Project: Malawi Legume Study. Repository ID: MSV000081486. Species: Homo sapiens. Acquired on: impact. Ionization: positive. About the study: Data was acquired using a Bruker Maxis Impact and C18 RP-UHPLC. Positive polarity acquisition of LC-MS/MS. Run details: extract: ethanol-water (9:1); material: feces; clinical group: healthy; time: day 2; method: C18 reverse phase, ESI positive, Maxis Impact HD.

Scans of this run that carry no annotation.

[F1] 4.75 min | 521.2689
Intense (above 20% of base peak)	95.0825,107.0839,115.0388,117.0859,133.0831,136.0686,136.1191,141.1599,172.9364,177.1073,181.1275,201.1397,224.9374,237.1344,253.1954,308.8613,321.1708,322.1088,339.1697,360.1566,362.1459,378.1728,384.3286,402.3428,413.0149,450.7073,454.9520,462.1863,463.1921,464.1942,477.0492,487.9577,494.7329,496.2798,498.5412,521.2623

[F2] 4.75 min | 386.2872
Intense (above 20% of base peak)	85.0270,95.0837,109.0999,165.1626,386.2822
Moderate (5-20%)	119.0818,129.0552,131.9109,135.0807,149.1202,154.1557,183.1720,214.9063,232.9030,233.1448,274.8893,281.0331,289.1635,289.2062,296.1251,305.1050,308.2035,327.2061,333.1552,335.2393,354.2403,355.0246,359.2387,368.3369,376.0565,384.2173,384.2632
Faint (below 5%)	150.0450,162.1076,232.0578,234.9094

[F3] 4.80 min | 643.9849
Intense (above 20% of base peak)	87.0302,90.0544,133.0827,143.1168,155.0996,165.0790,177.1033,179.1035,207.0402,213.0084,221.1345,263.0535,265.0122,276.1473,282.0634,325.9758,334.9579,341.2979,347.8930,355.1537,370.8467,384.7252,392.1758,420.0834,432.2754,445.9896,459.3170,469.9319,559.2870,566.9725,579.0762,590.7023,596.0043,596.1052,605.0836,641.2236

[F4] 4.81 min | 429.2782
Intense (above 20% of base peak)	429.2770
Moderate (5-20%)	90.9747,96.0449,127.0315,129.1065,197.0023,242.2013,260.9397,269.1265,272.9912,299.1447,303.1748,323.2283,340.2256,347.9859,366.3902,372.1071,374.2619,375.0138,376.9760,380.9804,387.2331,410.0426,413.2719,415.2104,427.1901
Faint (below 5%)	130.0010,203.0195,211.9476,280.0234,331.2129,383.4641,389.2435,407.0558,411.3582,421.1827

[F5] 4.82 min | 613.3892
Intense (above 20% of base peak)	383.3242,384.3309
Moderate (5-20%)	111.0728,127.1107,133.0862,141.0162,163.1471,177.0391,187.1508,191.1518,201.1533,215.1870,221.1332,255.2147,298.1480,325.1476,365.3096,367.3268,401.3317,402.3358,507.2804,559.3568,560.3693,561.3551,571.7092,577.3521,577.3926,578.3720,598.6353
Faint (below 5%)	134.1035,176.0251,178.1657,385.2983,385.3365,493.1875,541.5349

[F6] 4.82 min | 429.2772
Intense (above 20% of base peak)	413.3001,429.2752
Moderate (5-20%)	97.0608,99.9845,120.0763,145.0966,161.1273,173.1321,189.1667,199.1441,206.1291,216.1073,221.9303,231.0620,232.7613,252.8533,253.2043,255.0172,263.0848,264.9920,266.1467,276.9715,278.0529,303.0436,314.1360,332.6573,339.2125,340.8348,368.7339,383.0328,387.1313,387.2253,404.0232,414.3006,419.4191
Faint (below 5%)	225.0772

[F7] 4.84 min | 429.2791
Intense (above 20% of base peak)	413.3037,429.2770
Moderate (5-20%)	97.0970,145.0987,159.1087,162.1029,168.0926,205.0069,210.9303,210.9450,210.9942,215.0108,226.1668,254.1999,255.2133,257.0828,265.1442,281.0911,287.0077,290.2041,294.2048,309.0887,319.2373,327.0473,353.2544,354.1763,355.0041,360.7064,367.2928,383.9650,384.0219,411.2422,411.4693,414.3031,415.2930,427.0041

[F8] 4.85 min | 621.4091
Intense (above 20% of base peak)	540.0006,621.4107
Moderate (5-20%)	204.9703,227.9235,241.9432,243.9382,244.9224,245.9339,246.9169,247.9281,248.9127,267.9352,269.9326,285.9487,287.9442,288.9261,289.9383,290.9253,291.9343,329.9528,331.9500,349.9604,351.9546,353.9554,393.9635,413.9750,415.9673,455.9802,475.9862,477.9794,541.0020,558.0092
Faint (below 5%)	212.9125,254.9231,311.9399,373.9608

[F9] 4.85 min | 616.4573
Intense (above 20% of base peak)	89.0590,117.0856,141.0143,146.0564,175.1318,186.9619,221.1526,227.9229,233.1803,244.9476,245.9341,246.9207,246.9814,247.9317,252.9258,271.9248,287.9229,289.9402,290.9287,292.9300,331.9461,349.9604,383.3237,391.9699,413.9663,415.2469,420.2272,448.7564,455.9859,513.2101,539.9998,548.2122,557.9370,558.0009,559.3409,616.4579

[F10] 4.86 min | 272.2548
Intense (above 20% of base peak)	254.2450,272.2537
Moderate (5-20%)	85.0271,97.0984,106.0883,109.0998,113.0193,118.0828,123.1093,145.0645,147.1125,155.0110,169.0641,197.0199,207.0149,213.1396,236.2366,244.0245,255.2314,255.2599,256.2632,270.1492

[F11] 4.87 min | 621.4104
Intense (above 20% of base peak)	539.9962,621.4105
Moderate (5-20%)	243.9361,245.9317,246.9189,247.9305,250.9102,267.9355,287.9427,289.9399,309.9450,311.9434,331.9507,351.9568,393.9650,413.9749,455.9832,475.9912,477.9782,558.0047
Faint (below 5%)	186.9619,204.9762,212.9144,269.9344,274.9260,285.9450,288.9290,290.9214,291.9368,329.9561,349.9632,391.9714,411.9771,415.9663,457.9683,540.9979

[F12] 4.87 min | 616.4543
Intense (above 20% of base peak)	102.0695,168.9654,182.9702,212.9119,221.1330,233.0739,233.1707,245.9328,246.9179,247.9310,248.9165,265.9401,266.9174,269.9355,271.1707,282.1490,285.9514,287.9456,289.9380,290.9192,303.9086,309.9488,311.9446,313.1440,325.1458,331.9472,334.9447,351.9562,383.3234,393.9666,413.9695,455.9830,475.9863,477.9716,540.0024,599.4364

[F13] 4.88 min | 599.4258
Intense (above 20% of base peak)	117.0903,146.0912,175.1304,233.1714
Moderate (5-20%)	83.0446,87.0477,89.0565,117.0614,144.0461,147.1004,155.1002,162.1125,176.1345,177.1062,186.1157,234.1767,240.0138,253.0768,284.8935,285.1283,291.2124,308.1042,341.3060,349.2447,373.1923,374.8612,410.0880,435.0298,486.4237,489.5824,504.7636,521.3342,558.5341,580.4325,590.9089,592.5502

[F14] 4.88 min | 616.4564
Intense (above 20% of base peak)	87.0426,175.1310,177.1109,182.9674,185.9385,228.9102,229.9156,245.9302,246.9197,247.9288,285.9498,288.9302,289.9481,309.9485,331.9488,349.9598,365.3116,393.9575,413.9777,431.2566,455.9768,475.9774,511.1960,539.9988,558.0053,616.4573
Moderate (5-20%)	117.0883,212.9124,244.9212,262.9195,265.9431,270.9157,270.9796,291.9344,573.1492,611.6011

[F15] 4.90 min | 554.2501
Intense (above 20% of base peak)	551.6251
Moderate (5-20%)	130.0826,133.0835,199.0832,270.2100,298.3384,337.2598,347.0541,395.9056,412.1738,417.8850,457.2184,481.2274,498.2998,502.3221,516.0862,517.3090,550.6135,552.6293
Faint (below 5%)	137.1319,149.0145,185.0137,202.1563,267.0416,299.3345,327.1584,381.8472,384.1129,402.3295,416.1407,424.9753,429.2927,503.3236,508.0065,551.5409,552.7347

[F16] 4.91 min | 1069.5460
Intense (above 20% of base peak)	127.0373,145.0477,217.1909,423.3569,424.3590,567.4042,585.4064,725.4208,743.4221,761.4463,1069.5330
Moderate (5-20%)	85.0330,141.0178,147.0615,149.1331,163.0569,189.1647,203.1760,257.2238,281.2250,365.3142,405.3483,441.3676,442.3697,549.3868,568.3978,581.3700,586.4089,599.3953,726.4326,732.4685,744.4317,763.4342,907.4852,908.4955,923.4798

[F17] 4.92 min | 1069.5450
Intense (above 20% of base peak)	145.0471,405.3444,423.3574,424.3594,567.3962,568.4081,761.4404,1069.5399
Moderate (5-20%)	85.0267,127.0390,129.0551,141.0133,145.0270,149.1337,177.0352,189.1617,201.1580,203.1771,207.1770,217.1892,229.1933,365.3083,406.3480,407.3584,425.3634,549.3969,585.4056,617.3920,725.4108,731.4612,743.4384,762.4608,763.4406,907.4973,923.5018,924.4809

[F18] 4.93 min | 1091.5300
Intense (above 20% of base peak)	1091.5282
Moderate (5-20%)	85.0248,168.0264,213.1659,331.0887,370.7733,409.1692,454.9914,456.1586,473.7989,483.1093,506.2942,507.1311,507.2197,508.1352,509.3411,567.3151,591.2274,655.5020,659.9814,675.2045,740.3382,743.0071,745.3221,747.0245,788.1343,809.2455,822.4188,886.9718,939.8820,944.8826,1010.9329,1027.8203,1070.5378,1086.6265
Faint (below 5%)	159.0072

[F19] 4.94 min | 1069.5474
Intense (above 20% of base peak)	127.0375,141.0167,145.0480,147.0659,177.1614,406.3498,423.3551,424.3663,567.3990,568.4084,923.4835
Moderate (5-20%)	149.1304,163.1503,177.0337,185.1345,201.1608,203.1758,217.1916,218.1951,232.1753,255.2081,261.0656,365.3097,391.2711,405.3435,549.4112,583.3801,585.4168,586.4039,589.4208,743.4508,747.4700,761.4489,762.4476,822.5167,907.5072

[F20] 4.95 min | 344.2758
Intense (above 20% of base peak)	85.0268,344.2751
Moderate (5-20%)	144.1005,163.0709,285.2026,325.2473
Faint (below 5%)	86.0924,111.0440,124.9806,158.9958,159.0840,177.1612,183.1690,187.1099,193.0304,198.1037,205.1024,207.9696,239.1536,240.0848,244.1269,253.0143,253.1236,255.1196,262.0183,273.9994,285.9401,286.1859,296.1440,302.9249,303.0085,308.2910,328.2934,333.1562,342.2146,342.2553

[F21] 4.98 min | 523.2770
Intense (above 20% of base peak)	464.2077,523.2777
Moderate (5-20%)	89.0462,89.0633,101.0585,148.0692,167.0325,173.0932,175.0193,205.1193,215.1440,271.1662,273.1281,295.2375,336.1111,338.1163,341.2939,354.3189,356.8597,361.7921,362.1726,387.1573,398.7180,419.4738,421.2633,422.8613,451.2182,457.7314,458.9944,462.1801,465.2307,466.5024,514.2178,517.5093,520.2993,521.0691

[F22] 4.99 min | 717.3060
Intense (above 20% of base peak)	299.1357,300.1352,431.1823
Moderate (5-20%)	133.0836,155.0979,174.9393,175.1312,198.0718,209.0522,224.9343,241.1337,274.0733,292.2595,301.1310,337.2074,346.9203,350.0097,416.0172,430.9729,432.1882,573.3775,580.6070,581.0387,584.2990,585.1076,585.2649,586.2632,587.0658,596.9888,599.9738,612.6824,628.1971,637.4735,670.1614,690.0413,690.2592

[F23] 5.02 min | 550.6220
Intense (above 20% of base peak)	550.6224
Moderate (5-20%)	298.3433
Faint (below 5%)	133.0927,138.0866,144.1010,165.0196,177.1080,181.1203,203.1363,221.1395,262.8407,263.0972,263.1204,292.8966,299.3216,299.3473,309.1658,310.1245,343.0163,353.2512,357.9632,395.1978,408.2025,411.2604,412.1577,445.2423,462.4415,465.7671,479.2026,480.0293,481.7249,484.1809,530.0173,530.3165,547.3630,548.3422

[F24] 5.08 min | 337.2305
Intense (above 20% of base peak)	83.0861,86.0948,109.0630,151.1106,155.1367,172.9927,190.9466,191.1025,192.9147,193.0089,197.0213,203.1814,227.1067,237.0298,237.0999,242.8600,254.1410,267.0961,272.8804,295.0171,296.0848,306.8791,312.1673,313.1993,315.1801,321.3303,324.0229,331.1495,335.2126,337.2301

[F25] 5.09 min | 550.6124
Intense (above 20% of base peak)	93.0703,133.0896,134.1014,140.0620,189.0655,199.1211,201.1638,212.0999,250.8803,262.1200,269.1462,278.0762,291.0196,298.3484,299.3448,322.9991,338.0149,343.0868,356.2782,381.1046,386.9135,388.9520,391.2222,392.0666,407.0857,432.1111,443.7914,443.9124,456.1790,486.4732,494.3565,497.0389,536.2413,542.9864,548.2935,548.3511

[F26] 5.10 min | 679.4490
Intense (above 20% of base peak)	679.4537
Moderate (5-20%)	155.0957,177.1071,184.0664,221.0904,313.2087,324.1790,335.0022,337.0836,355.0192,365.1213,399.1599,413.1168,413.3256,424.9342,425.3597,437.1487,446.0445,459.0612,468.1201,478.2694,504.3352,537.4767,540.5032,542.4009,558.1522,576.5564,606.0041,608.1942,612.9585,618.9042,622.0204,638.3755,650.1367
Faint (below 5%)	159.0212,367.0938

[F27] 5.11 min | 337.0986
Intense (above 20% of base peak)	337.1028
Moderate (5-20%)	282.1674,335.1143,335.2108
Faint (below 5%)	140.1099,159.0034,179.0574,205.9958,206.0506,214.0814,236.9674,242.9217,274.8908,286.0978,301.2180,303.7011,309.1232,319.9900

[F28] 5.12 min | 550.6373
Intense (above 20% of base peak)	298.3424
Moderate (5-20%)	98.9897,121.0796,123.1148,133.0975,189.0517,197.0236,203.1777,221.1430,225.0105,226.9619,236.9743,268.2250,289.8982,295.1092,298.2573,299.2951,299.3502,313.9695,340.2926,349.0414,355.0046,395.4879,429.8814,439.2694,443.1616,475.2148,482.1024,503.4585,508.1860,525.0165,535.2888,547.2315,547.3596,548.0455,548.4139

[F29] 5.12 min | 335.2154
Intense (above 20% of base peak)	335.2173
Moderate (5-20%)	110.9937,129.1197,135.1143,148.0189,150.0541,163.0741,189.0845,192.0985,215.0264,225.0383,265.1357,274.1817,280.2143,291.9417,305.7235,308.8907,310.9212,314.1133,324.2906

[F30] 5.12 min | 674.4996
Intense (above 20% of base peak)	117.0826,122.0214,161.1153,166.0942,177.1118,184.0736,236.0137,240.1227,248.8497,284.1173,315.1879,339.1510,339.9964,345.2039,358.1221,359.3303,364.1608,365.1163,367.0000,378.1201,378.9431,402.0578,414.2068,421.4514,422.9449,432.7493,514.3145,542.3184,572.9086,594.9533,596.7132,613.3413,627.0353,639.5666,652.3613,656.3816

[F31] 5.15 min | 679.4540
Intense (above 20% of base peak)	679.4528
Faint (below 5%)	117.0881,177.1060,179.0062,205.9467,207.0577,262.8789,276.9977,318.9442,322.9837,353.0515,368.1364,462.1822,464.2931,468.9882,479.1651,491.5941,509.1443,519.8475,534.6358,555.2186,574.5148,575.3933,578.6192,582.0797,597.0146,612.0676,615.9456,636.0212,651.2664,657.0820,658.9326,668.5430,668.8680,676.5231,677.4196

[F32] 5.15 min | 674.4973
Intense (above 20% of base peak)	117.0890,117.1070,129.0947,140.0490,166.0923,184.0674,200.0829,200.7960,209.1444,213.0968,221.0334,230.8474,233.1699,236.0616,325.9292,327.1646,351.1730,370.7969,384.2177,396.8498,397.8742,421.2303,429.2924,442.1044,546.7518,557.2449,564.4749,576.8591,581.6127,611.7910,630.6180,631.5254,636.1764,657.4539,658.4397,674.5017

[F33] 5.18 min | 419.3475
Intense (above 20% of base peak)	109.0983,383.3282,384.3255,401.3315
Moderate (5-20%)	85.0631,95.0843,107.0845,121.0993,123.1144,135.1154,147.1145,149.1310,161.1274,167.1339,177.1616,187.1469,189.1574,190.1667,201.1568,219.1699,221.1809,225.1231,227.1702,229.1906,241.1938,256.2189,259.0855,269.0677,283.2388,341.8043,382.9823,397.2485,402.3212,417.2250,417.2533,419.3496

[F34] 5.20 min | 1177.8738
Intense (above 20% of base peak)	357.2754,358.2787,785.5844
Moderate (5-20%)	375.2844,376.2895,786.5895,787.5911
Faint (below 5%)	175.1462,201.1613,247.1705,339.2663,359.2820

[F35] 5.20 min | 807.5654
Intense (above 20% of base peak)	357.2730,415.2768,416.2836,433.2857
Moderate (5-20%)	358.2784,449.2544
Faint (below 5%)	201.1594,359.2799,413.2313,417.2568,417.2864,418.2741,431.2370,434.2906,450.2561,467.2650,468.2585,787.5281,805.5161,807.5585

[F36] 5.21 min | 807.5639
Intense (above 20% of base peak)	415.2779,416.2801,433.2852
Moderate (5-20%)	177.9714,179.1561,357.2798,416.2464,434.2853,449.2498,556.1939,807.5682
Faint (below 5%)	108.9603,121.0362,135.1156,163.1531,221.1237,263.1500,268.9071,296.0374,309.0479,358.2798,414.2194,417.2824,421.2112,450.2524,488.7378,493.7383,531.5406,541.4612,552.3517,553.3101,586.6565,619.6690,709.5981,743.9974,786.5364

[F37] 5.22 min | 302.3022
Intense (above 20% of base peak)	302.3015
Moderate (5-20%)	87.0996,110.0645,170.0444,180.1012,204.1726,214.9153,254.9408,255.9799,258.0017,259.9151,283.1715,284.2885,291.0252
Faint (below 5%)	88.0735,138.0927,156.9421,206.0403,239.1740,241.1835,243.1377,263.1404,273.1542,274.1372,276.3313,276.8844,280.1299,285.2908

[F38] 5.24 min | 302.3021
Intense (above 20% of base peak)	302.3019
Moderate (5-20%)	106.0840,107.0882,121.0963,175.0340,180.1015,188.9791,197.0625,209.0158,216.9644,225.0157,227.0665,227.2033,230.1101,231.0020,254.1066,277.9119,284.2968,285.1148

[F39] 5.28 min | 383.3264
Intense (above 20% of base peak)	383.3250
Moderate (5-20%)	95.0846,105.0675,109.1002,119.0838,127.1082,133.1008,135.1159,147.1155,149.1320,175.1103,175.1451,177.1626,201.1630,203.1789,215.1749,229.1903,233.1843,257.2250,365.0402,365.3124,366.3448
Faint (below 5%)	81.0725,96.0950,131.0835,159.1248,163.1243,210.1222,254.2141,255.2053,273.2134,310.3041,323.2708,326.2664,355.3577,366.2811

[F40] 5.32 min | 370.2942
Intense (above 20% of base peak)	85.0270,135.1186,268.2650,310.1802,355.2681,368.1930,368.2754
Moderate (5-20%)	95.0830,99.0480,110.0869,121.0012,121.0980,122.0333,132.0115,136.9199,165.0133,179.1750,185.0336,194.1570,215.1719,240.1187,249.1942,276.0510,287.0673,292.9782,311.1998,312.2277,325.0280,330.0114,338.0352,347.9951
